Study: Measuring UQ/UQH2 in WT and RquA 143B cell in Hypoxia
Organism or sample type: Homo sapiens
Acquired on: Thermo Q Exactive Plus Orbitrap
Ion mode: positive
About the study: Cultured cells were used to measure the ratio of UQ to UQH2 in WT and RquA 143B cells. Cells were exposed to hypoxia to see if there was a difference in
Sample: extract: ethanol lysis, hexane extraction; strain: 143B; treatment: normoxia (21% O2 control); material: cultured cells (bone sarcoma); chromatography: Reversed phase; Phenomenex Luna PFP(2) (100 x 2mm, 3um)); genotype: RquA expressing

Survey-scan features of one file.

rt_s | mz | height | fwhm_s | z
242 | 838.637 | 3.4e5 | 18 | -
242 | 863.638 | 2.3e5 | 10 | -
242 | 816.695 | 5.1e5 | 1 | -
242 | 612.607 | 2.3e6 | 6 | 1
242 | 614.622 | 1.7e6 | 6 | 1
242 | 610.591 | 4.7e5 | 6 | 1
242 | 755.575 | 2.7e5 | 12 | -
242 | 747.580 | 5.0e6 | 15 | -
242 | 719.578 | 4.0e6 | 13 | -
242 | 810.598 | 2.7e6 | 12 | -
242 | 773.593 | 1.6e6 | 12 | -
242 | 860.615 | 6.4e5 | 11 | -
242 | 862.630 | 4.2e5 | 15 | -
242 | 801.637 | 3.1e5 | 14 | -
243 | 739.510 | 2.7e5 | 9 | -
244 | 628.194 | 2.1e5 | 1 | 1
244 | 605.540 | 2.3e5 | 7 | -
245 | 814.658 | 5.8e5 | 0 | -
246 | 814.653 | 4.8e5 | 3 | -
247 | 816.670 | 2.2e5 | 1 | -
250 | 764.509 | 2.7e5 | 7 | -
253 | 628.614 | 2.6e5 | 14 | -
253 | 632.395 | 7.7e5 | 1 | 1
253 | 615.368 | 7.0e5 | 2 | 1
254 | 934.640 | 2.0e6 | 1 | 1
254 | 702.214 | 4.4e5 | 1 | 1
254 | 607.391 | 2.4e5 | 1 | 1
254 | 674.515 | 2.7e5 | 1 | 1
255 | 896.667 | 2.5e5 | 2 | 1
255 | 628.622 | 2.4e5 | 2 | -
255 | 751.533 | 4.8e5 | 2 | 1
257 | 806.604 | 3.4e5 | 1 | 1
257 | 777.543 | 2.3e5 | 2 | 1
258 | 706.559 | 6.2e5 | 1 | -
258 | 711.539 | 3.7e5 | 2 | 1
258 | 972.735 | 2.4e5 | 6 | -
259 | 619.412 | 2.9e5 | 1 | 1
259 | 737.554 | 4.9e5 | 2 | 1
259 | 628.623 | 2.7e5 | 2 | -
259 | 830.654 | 2.7e5 | 2 | 1
260 | 808.582 | 3.2e5 | 2 | -
260 | 696.472 | 4.1e5 | 2 | 1
260 | 679.448 | 8.9e5 | 1 | 1
260 | 776.233 | 2.6e5 | 1 | 1
261 | 749.600 | 3.5e5 | 3 | 1
261 | 753.549 | 5.7e5 | 2 | 1
261 | 776.622 | 2.2e5 | 2 | -
262 | 779.563 | 1.2e6 | 2 | 1
262 | 806.571 | 3.2e5 | 5 | 1
262 | 805.577 | 2.6e5 | 2 | -
265 | 734.615 | 1.5e6 | 2 | -
265 | 628.623 | 2.3e5 | 1 | 1
265 | 811.703 | 7.0e5 | 1 | -
266 | 765.586 | 4.6e6 | 1 | -
266 | 766.579 | 2.4e6 | 1 | 1
266 | 811.591 | 7.5e5 | 1 | -
266 | 739.570 | 7.8e6 | 2 | 1
266 | 784.575 | 4.9e6 | 1 | 1
266 | 812.598 | 1.5e6 | 1 | -
266 | 755.546 | 5.5e5 | 2 | -
266 | 791.582 | 5.2e5 | 6 | -
266 | 837.606 | 2.9e5 | 1 | -
266 | 704.566 | 2.1e5 | 1 | -
267 | 642.580 | 2.2e5 | 1 | 1
267 | 792.682 | 2.0e6 | 4 | 1
267 | 631.622 | 7.0e5 | 7 | -
267 | 810.683 | 5.4e6 | 4 | 1
267 | 784.687 | 1.7e6 | 1 | 1
267 | 604.604 | 7.9e5 | 3 | -
267 | 822.629 | 1.0e6 | 6 | 1
267 | 814.628 | 6.3e5 | 6 | -
267 | 806.655 | 4.6e6 | 3 | 1
267 | 735.572 | 1.0e6 | 5 | -
267 | 600.433 | 4.0e5 | 1 | 1
267 | 622.614 | 2.7e5 | 3 | 1
267 | 692.559 | 4.1e6 | 6 | -
267 | 745.594 | 1.8e6 | 6 | -
267 | 798.638 | 7.1e5 | 6 | -
267 | 844.640 | 2.8e5 | 3 | -
267 | 625.444 | 2.8e5 | 2 | 1
267 | 817.627 | 3.8e5 | 3 | -
267 | 866.666 | 2.9e5 | 6 | -
267 | 766.661 | 1.2e6 | 2 | 1
267 | 858.688 | 4.9e5 | 3 | -
267 | 605.609 | 2.8e5 | 2 | -
267 | 630.619 | 1.6e6 | 7 | -
268 | 746.586 | 8.8e6 | 6 | 1
268 | 718.575 | 8.2e6 | 6 | 1
268 | 786.595 | 7.9e6 | 6 | 1
268 | 788.613 | 5.0e6 | 6 | 1
268 | 720.587 | 4.2e6 | 6 | 1
268 | 769.592 | 3.4e6 | 6 | -
268 | 834.607 | 2.2e6 | 2 | 1
268 | 693.562 | 1.8e6 | 6 | -
268 | 716.558 | 1.3e6 | 6 | 1
268 | 818.601 | 1.1e6 | 6 | -
268 | 763.601 | 7.5e5 | 6 | -
268 | 813.620 | 7.2e5 | 2 | -
268 | 860.610 | 6.5e5 | 6 | 1
268 | 648.630 | 5.1e5 | 4 | -
